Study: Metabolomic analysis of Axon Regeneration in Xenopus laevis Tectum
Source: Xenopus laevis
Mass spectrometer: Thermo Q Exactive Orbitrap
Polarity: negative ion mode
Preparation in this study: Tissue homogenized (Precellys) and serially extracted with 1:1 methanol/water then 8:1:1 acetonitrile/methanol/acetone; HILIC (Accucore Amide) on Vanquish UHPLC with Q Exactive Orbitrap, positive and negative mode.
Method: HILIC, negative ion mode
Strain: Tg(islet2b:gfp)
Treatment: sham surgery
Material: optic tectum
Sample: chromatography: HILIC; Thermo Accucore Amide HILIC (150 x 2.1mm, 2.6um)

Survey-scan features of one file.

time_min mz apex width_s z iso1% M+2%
6.41 128.9586 7.0e5 10 1 2 -
6.41 235.9262 5.7e5 3 - - -
6.41 132.8993 4.6e5 4 - - -
6.41 137.8910 3.5e5 4 - - -
6.41 142.9281 2.8e5 7 - - -
6.41 249.9421 2.7e5 3 - - -
6.41 162.8383 2.6e5 5 - - -
6.41 160.8413 2.6e5 5 - - -
6.41 132.8669 2.4e5 5 - - -
6.41 231.9317 2.0e5 5 - - -
6.41 194.1031 1.7e5 5 - - -
6.41 82.9707 1.4e5 22 - - -
6.41 129.9748 1.2e5 94 - - -
6.41 150.8887 1.1e5 4 - - -
6.41 169.8734 1.0e5 5 - - -
6.41 164.8354 9.4e4 6 - - -
6.41 118.9297 7.9e4 4 - - -
6.41 96.9589 7.4e4 8 - - -
6.41 179.9022 7.3e4 5 - - -
6.41 171.8703 5.8e4 6 - - -
6.41 90.9926 4.9e4 5 - - -
6.41 259.9633 3.8e4 14 - - -
6.43 146.9651 2.6e5 4 - - -
6.43 245.9475 1.2e5 6 - - -
6.43 203.9469 1.0e5 7 - - -
6.43 91.0109 6.5e4 5 - - -
6.43 151.0254 6.4e4 4 - - -
6.45 106.0399 3.1e5 8 - - -
6.45 90.9939 7.7e4 6 - - -
6.45 88.0028 3.8e4 142 - - -
6.47 131.9146 5.0e5 8 - - -
6.48 194.9673 2.9e5 7 - - -
6.48 182.0220 2.9e5 17 1 6 34
6.48 148.0065 2.9e5 30 - - -
6.48 84.9500 2.8e5 29 - - -
6.48 188.9492 2.2e5 7 - - -
6.48 179.0555 2.1e5 13 - - -
6.48 298.1511 1.9e5 18 1 14 -
6.48 256.0497 1.8e5 5 - - -
6.48 286.0813 1.6e5 9 - - -
6.48 140.9118 1.3e5 24 - - -
6.48 187.9413 1.2e5 18 - - -
6.48 262.1201 8.5e4 6 - - -
6.48 156.0559 7.8e4 10 - - -
6.48 187.1065 7.8e4 55 - - -
6.48 250.1118 6.2e4 6 - - -
6.48 162.9021 5.5e4 37 - - -
6.48 129.0183 5.1e4 79 - - -
6.48 226.0487 5.0e4 30 - - -
6.48 281.0507 4.8e4 25 - - -
6.48 258.0468 4.7e4 26 - - -
6.48 164.8992 4.3e4 24 - - -
6.48 240.0645 4.3e4 74 - - -
6.48 322.1122 4.0e4 9 - - -
6.48 154.0614 3.8e4 27 - - -
6.48 238.0932 3.7e4 38 - - -
6.48 222.0802 3.7e4 6 - - -
6.48 198.0766 3.5e4 22 - - -
6.48 318.0191 3.5e4 32 - - -
6.48 304.0136 3.4e4 22 - - -
6.48 295.9983 3.4e4 20 - - -
6.50 244.0958 4.6e5 79 - - -
6.50 127.0003 4.2e5 17 - - -
6.50 246.0929 1.7e5 36 - - -
6.50 201.0377 1.4e5 19 - - -
6.50 387.1150 7.5e4 27 1 16 -
6.50 302.0165 7.1e4 18 - - -
6.54 377.0861 4.0e4 22 - - -
6.55 217.0296 4.8e5 25 - - -
6.55 129.0547 1.5e5 4 - - -
6.57 102.9557 4.8e5 4 - - -
6.57 190.9279 1.7e5 4 - - -
6.59 135.0749 4.7e5 13 - - -
6.59 106.0399 2.8e5 6 - - -
6.59 146.9822 1.9e5 83 - - -
6.59 104.9527 1.8e5 14 - - -
6.59 162.8383 1.2e5 5 - - -
6.59 160.8413 1.2e5 6 - - -
6.61 262.9900 5.9e4 17 - - -
6.61 172.8672 3.6e4 7 - - -
6.62 225.0614 6.9e5 6 1 7 -
6.62 197.0757 2.6e5 10 - - -
6.62 210.0882 4.8e4 16 - - -
6.64 131.9147 6.0e5 17 - - -
6.64 194.9674 3.2e5 7 - - -
6.64 132.8992 2.9e5 6 - - -
6.64 182.0220 2.9e5 8 - - -
6.64 188.9492 2.8e5 10 - - -
6.64 100.9248 2.6e5 13 1 9 -
6.64 137.8909 2.4e5 4 - - -
6.64 196.9644 9.5e4 17 - - -
6.64 221.0121 8.9e4 7 - - -
6.64 101.9230 7.3e4 13 - - -
6.64 156.0559 6.5e4 13 - - -
6.64 292.0809 5.9e4 8 - - -
6.64 236.0960 4.4e4 10 - - -
6.64 187.0414 3.4e4 17 - - -
6.68 102.9557 4.9e5 8 - - -
6.68 140.9852 4.4e5 29 - - -
6.68 128.9586 3.3e5 4 - - -
6.69 82.9529 7.0e5 8 - - -
6.69 194.9054 2.2e5 22 - - -
6.69 172.0835 1.5e5 15 - - -
6.71 127.0003 3.7e5 19 - - -
6.71 174.0013 2.1e5 50 - - -
6.71 193.9263 1.4e5 46 - - -
6.71 148.9792 7.9e4 42 - - -
6.73 80.9736 3.3e5 14 - - -
6.73 180.9725 2.7e5 12 - - -
6.75 135.0749 6.1e5 10 - - -
6.75 128.9586 5.1e5 5 - - -
6.75 132.8992 3.6e5 4 - - -
6.75 235.9261 2.7e5 4 - - -
6.75 162.8384 2.6e5 5 - - -
6.75 160.8413 2.5e5 5 - - -
6.75 150.0664 2.1e5 16 - - -
6.75 132.8669 2.1e5 10 - - -
6.75 158.9383 1.9e5 4 - - -
6.75 129.0547 1.8e5 10 - - -
6.75 249.9419 1.8e5 3 - - -
6.75 286.0813 1.7e5 8 - - -
6.75 82.9707 1.5e5 24 - - -
6.75 150.8887 1.4e5 7 - - -
6.75 171.9462 1.2e5 79 - - -
6.75 90.0266 1.2e5 93 - - -
6.75 91.0102 7.0e4 6 - - -
6.75 151.0253 6.6e4 5 - - -
6.75 161.8414 6.5e4 5 - - -
6.75 169.8734 6.4e4 7 - - -
6.75 179.9022 5.8e4 6 - - -
6.75 165.0004 5.2e4 9 - - -
6.75 159.8444 5.1e4 7 - - -
6.75 136.8979 4.9e4 13 - - -
6.76 221.0527 4.8e5 24 - - -
6.76 104.9527 1.8e5 4 - - -
6.76 194.1030 8.1e4 7 - - -
6.76 118.9258 5.0e4 24 - - -
6.78 136.1065 6.8e4 41 - - -
6.78 91.0117 6.7e4 12 - - -
6.78 91.0180 3.5e4 6 - - -
6.80 138.8891 7.1e4 7 - - -
6.80 72.9918 4.8e4 116 - - -
6.80 201.9572 4.4e4 15 - - -
6.82 186.1032 6.3e5 17 - - -
6.82 82.9529 6.3e5 15 - - -
6.82 131.9147 5.8e5 4 - - -
6.82 200.1189 5.6e5 152 - - -
6.82 142.9281 4.0e5 8 - - -
6.82 113.9252 3.8e5 8 - - -
6.82 132.8993 3.8e5 4 - - -
6.82 100.9248 2.9e5 9 - - -
6.82 182.0220 2.9e5 32 - - -
6.82 137.8909 2.9e5 6 - - -
6.82 135.9701 2.8e5 23 - - -
6.82 117.9180 2.3e5 10 - - -
6.82 188.8970 1.9e5 60 - - -
6.82 187.9413 1.8e5 27 - - -
6.82 189.9207 1.4e5 15 - - -
6.82 206.0125 1.3e5 32 - - -
6.82 244.9683 1.3e5 27 - - -
6.82 133.9226 1.3e5 8 - - -
6.82 214.0484 1.3e5 29 - - -
6.82 190.8941 1.1e5 64 - - -
6.82 160.9176 9.5e4 10 - - -
6.82 307.9903 8.7e4 7 - - -
6.82 100.9323 8.1e4 10 - - -
6.82 156.0559 8.0e4 8 - - -
6.82 130.9280 5.8e4 7 - - -
6.82 241.9737 5.7e4 26 - - -
6.82 218.9288 5.2e4 6 - - -
6.82 260.0910 4.8e4 97 - - -
6.82 107.0441 4.4e4 6 - - -
6.82 152.8858 4.2e4 8 - - -
6.82 318.0191 3.9e4 16 - - -
6.82 228.0644 3.5e4 49 - - -
6.82 309.9875 3.3e4 12 - - -
6.85 135.0749 5.1e5 10 - - -
6.85 75.0075 3.4e5 23 - - -
6.87 102.9557 4.4e5 12 - - -
6.88 80.9736 2.7e5 14 - - -
6.90 180.9725 2.3e5 10 - - -
6.90 104.9527 1.9e5 12 - - -
6.92 106.0399 5.7e5 5 - - -
6.92 145.0610 5.5e5 25 1 6 -
6.92 140.9851 4.2e5 4 - - -
6.92 190.9280 2.4e5 9 - - -
6.92 132.8669 1.8e5 6 - - -
6.92 83.0238 8.9e4 6 - - -
6.92 91.0114 7.6e4 12 - - -
6.92 103.0137 7.2e4 52 - - -
6.92 162.0860 6.3e4 42 - - -
6.92 209.0565 5.9e4 49 - - -
6.92 122.0349 4.1e4 5 - - -
6.92 132.0557 3.7e4 7 - - -
6.92 258.9163 3.7e4 12 - - -
6.94 135.9700 1.8e5 6 - - -
6.94 104.0341 8.6e4 8 - - -
6.95 135.8938 4.1e5 4 - - -
6.95 127.0003 3.3e5 10 - - -
6.95 194.9673 1.8e5 4 - - -
6.95 193.9262 1.5e5 19 - - -
6.95 172.0911 1.2e5 14 - - -
6.95 209.0679 4.7e4 6 - - -
6.95 143.9511 3.3e4 12 - - -
6.97 132.9225 5.7e5 7 - - -
6.97 131.9146 5.0e5 8 - - -
6.97 114.0167 2.9e5 6 - - -
6.97 100.9248 2.4e5 9 - - -
6.97 142.9281 2.4e5 13 - - -
6.97 172.0834 1.3e5 28 - - -
6.97 118.0499 7.8e4 49 - - -
6.97 262.9899 5.7e4 20 - - -
6.97 185.0117 3.9e4 47 - - -
6.97 230.0072 3.2e4 36 - - -
6.99 194.9054 2.6e5 18 - - -
6.99 107.0442 8.2e4 14 - - -
6.99 174.0878 6.1e4 36 - - -
6.99 213.0490 5.7e4 32 - - -
7.01 105.0182 4.5e5 17 - - -
7.01 142.9089 9.7e4 93 - - -
7.02 174.9554 3.4e5 23 - - -
7.02 100.9248 2.4e5 5 - - -
7.04 131.9146 4.3e5 7 - - -
7.04 75.0075 3.4e5 5 - - -
7.04 110.9842 1.3e5 43 - - -
7.04 104.0341 7.7e4 17 - - -
7.06 140.9118 1.3e5 16 - - -
7.08 135.0749 6.6e5 15 - - -
7.08 174.9555 3.6e5 4 - - -
7.09 128.9586 5.5e5 19 - - -
7.09 102.9557 5.0e5 7 - - -
7.09 135.8938 4.8e5 4 - - -
7.09 189.9311 4.7e5 41 - - -
7.09 106.0399 3.2e5 4 - - -
7.09 80.9736 3.0e5 9 - - -
7.09 235.9261 2.9e5 4 - - -
7.09 180.9725 2.6e5 22 - - -
7.09 132.8669 2.6e5 5 - - -
7.09 127.0003 2.5e5 5 - - -
7.09 129.0547 2.3e5 5 - - -
7.09 132.8992 2.0e5 6 - - -
7.09 158.9383 1.9e5 4 - - -
7.09 104.9527 1.9e5 26 - - -
7.09 192.9284 1.8e5 13 - - -
7.09 179.0555 1.8e5 19 - - -
7.09 249.9419 1.6e5 4 - - -
7.09 134.8639 1.6e5 6 - - -
7.09 87.0075 1.6e5 117 - - -
7.09 150.0664 1.6e5 48 - - -
7.09 82.9707 1.1e5 35 - - -
7.09 134.0463 1.0e5 27 - - -
7.09 134.8649 9.7e4 6 - - -
7.09 179.8917 9.0e4 16 - - -
7.09 159.8444 8.8e4 4 - - -
7.09 194.1030 8.3e4 7 - - -
7.09 161.8415 7.4e4 4 - - -
7.09 169.8733 7.2e4 4 - - -
7.09 179.9022 6.1e4 4 - - -
7.09 151.0253 5.5e4 5 - - -
7.09 165.0011 5.0e4 6 - - -
7.09 171.8703 4.9e4 4 - - -
7.09 170.0231 3.6e4 12 - - -
7.09 247.8902 3.5e4 6 - - -
7.09 172.0934 3.4e4 28 - - -
7.11 187.9413 1.2e5 14 - - -
7.15 135.8938 2.8e5 7 - - -
7.15 107.0442 7.9e4 7 - - -
7.20 102.9557 4.1e5 7 - - -
7.20 80.9736 2.5e5 8 - - -
7.20 129.0547 1.8e5 6 - - -
7.20 135.9700 1.3e5 6 - - -
7.20 112.9866 5.0e4 16 - - -
7.22 105.0182 3.9e5 22 - - -
7.23 180.9516 5.8e4 57 - - -
7.23 187.0219 3.7e4 58 - - -
7.25 140.9852 3.6e5 30 - - -
7.25 167.9310 3.3e5 55 - - -
7.25 140.9118 1.4e5 10 - - -
7.25 179.8917 1.2e5 5 - - -
7.25 302.1014 9.8e4 25 - - -
7.25 107.0442 8.4e4 10 - - -
7.25 150.9407 5.9e4 41 - - -
7.25 156.0558 4.8e4 7 - - -
7.27 193.9263 1.7e5 10 - - -
7.27 132.8992 1.7e5 10 - - -
7.29 91.0112 5.7e4 13 - - -
7.30 106.0399 5.6e5 6 - - -
7.30 135.0749 4.4e5 6 - - -
7.30 174.9554 4.3e5 20 - - -
7.30 102.9557 4.1e5 6 - - -
7.30 132.8669 4.0e5 4 - - -
7.30 190.9280 3.8e5 17 - - -
7.30 160.8413 3.5e5 4 - - -
7.30 80.9736 2.5e5 4 - - -
7.30 146.9377 1.8e5 4 - - -
7.30 129.0547 1.8e5 10 - - -
7.30 136.8622 1.2e5 4 - - -
7.30 83.0238 1.1e5 8 - - -
7.30 91.0114 7.9e4 12 - - -
7.30 109.0396 6.5e4 10 - - -
7.30 162.9817 4.6e4 6 - - -
7.34 82.9529 5.6e5 5 - - -
7.34 131.9146 5.3e5 16 - - -
7.34 100.9248 3.1e5 18 - - -
7.34 135.9700 1.6e5 6 - - -
7.34 169.9281 1.1e5 164 - - -
7.34 100.0029 6.4e4 60 - - -
7.36 90.9324 8.5e4 150 - - -
7.36 90.9786 3.4e4 9 - - -
7.36 134.0350 3.3e4 10 - - -
7.37 142.9281 4.4e5 6 - - -
7.37 132.8992 3.5e5 4 - - -
7.37 113.9252 3.4e5 4 - - -
7.37 128.9586 3.3e5 18 - - -
7.37 137.8909 2.5e5 4 - - -
7.37 146.9210 2.4e5 6 - - -
7.37 173.0844 2.4e5 34 - - -
7.37 189.9206 1.8e5 12 - - -
7.37 187.9413 1.6e5 13 - - -
7.37 140.9118 1.2e5 6 - - -
7.37 133.9226 1.2e5 6 - - -
7.37 160.9176 7.7e4 6 - - -
7.37 307.9903 7.7e4 12 - - -
7.37 118.9258 5.4e4 27 - - -
7.41 135.0749 5.2e5 9 - - -
7.41 102.9557 3.4e5 4 - - -
7.41 80.9736 2.6e5 5 - - -
7.43 192.9284 1.7e5 20 - - -
7.44 90.9988 5.8e4 8 - - -
7.46 82.9529 6.4e5 6 - - -
7.46 131.9146 6.0e5 8 - - -
7.46 84.9500 2.6e5 88 - - -
7.46 127.0003 2.5e5 15 - - -
7.46 182.0220 2.1e5 6 - - -
7.46 188.8970 1.4e5 8 - - -
7.46 209.0679 5.5e4 25 - - -
7.48 196.0723 5.1e5 6 - - -
7.48 186.1031 4.8e5 16 - - -
7.48 128.9586 3.9e5 5 - - -
7.48 113.9251 3.6e5 6 - - -
7.48 132.8992 3.3e5 4 - - -
7.48 80.9736 3.0e5 13 - - -
7.48 117.9180 2.3e5 7 - - -
7.48 150.8887 1.3e5 6 - - -
7.48 235.9261 1.2e5 6 - - -
7.48 133.9226 1.0e5 7 - - -
7.48 146.9269 8.0e4 7 - - -
7.48 156.0559 6.6e4 15 - - -
7.48 130.9280 5.9e4 6 - - -
7.48 249.9419 5.5e4 6 - - -
7.48 138.8891 5.0e4 6 - - -
7.48 318.0191 4.9e4 8 - - -
7.48 152.8858 4.9e4 5 - - -
7.48 228.9940 3.6e4 27 - - -
7.50 75.0075 4.8e5 18 - - -
7.50 104.9527 1.2e5 5 - - -
7.50 248.0719 3.8e4 6 - - -
7.51 82.9529 6.6e5 5 - - -
7.51 100.9248 3.5e5 9 - - -
7.51 132.8992 2.7e5 3 - - -
7.51 136.8920 1.7e5 3 - - -
7.51 172.0834 1.6e5 17 - - -
7.51 182.0220 1.6e5 8 - - -
7.51 105.9593 8.1e4 14 - - -
7.51 209.0679 4.1e4 7 - - -
7.53 145.0610 1.7e5 16 - - -
7.55 106.0399 6.4e5 3 1 5 -
7.55 160.8413 4.3e5 6 - - -
7.55 162.8383 3.9e5 5 - - -
7.55 132.8669 3.8e5 3 - - -
7.55 190.9279 3.7e5 4 - - -
7.55 134.8641 2.4e5 4 - - -
7.55 146.9377 1.9e5 10 - - -
7.55 164.8354 1.4e5 4 - - -
7.55 204.9437 8.4e4 5 - - -
7.55 109.0396 8.1e4 4 - - -
7.55 170.8702 7.0e4 4 - - -
7.55 180.8990 4.5e4 6 - - -
7.55 156.0557 4.4e4 4 - - -
7.57 105.0182 3.8e5 17 - - -
7.57 129.0547 1.8e5 24 1 8 -
7.58 132.9664 9.2e4 93 - - -
7.58 142.9953 7.5e4 63 - - -
7.62 102.9557 4.2e5 14 - - -
7.62 128.9586 2.6e5 7 - - -
7.62 104.9527 1.4e5 16 - - -
7.62 156.0558 4.7e4 5 - - -
7.64 135.0749 5.0e5 12 - - -
7.64 192.9284 1.8e5 10 - - -
7.64 194.9239 8.8e4 132 - - -
7.65 190.9280 3.5e5 6 - - -
7.65 83.0238 1.6e5 5 - - -
7.65 136.0507 4.5e4 9 - - -
7.65 132.9533 3.5e4 16 - - -
7.67 135.9700 1.6e5 10 - - -
7.67 129.9202 3.5e4 23 - - -
7.69 132.9225 7.3e5 7 - - -
7.69 135.8938 6.3e5 7 - - -
7.69 131.9146 5.5e5 9 - - -
7.69 82.9529 5.3e5 9 - - -
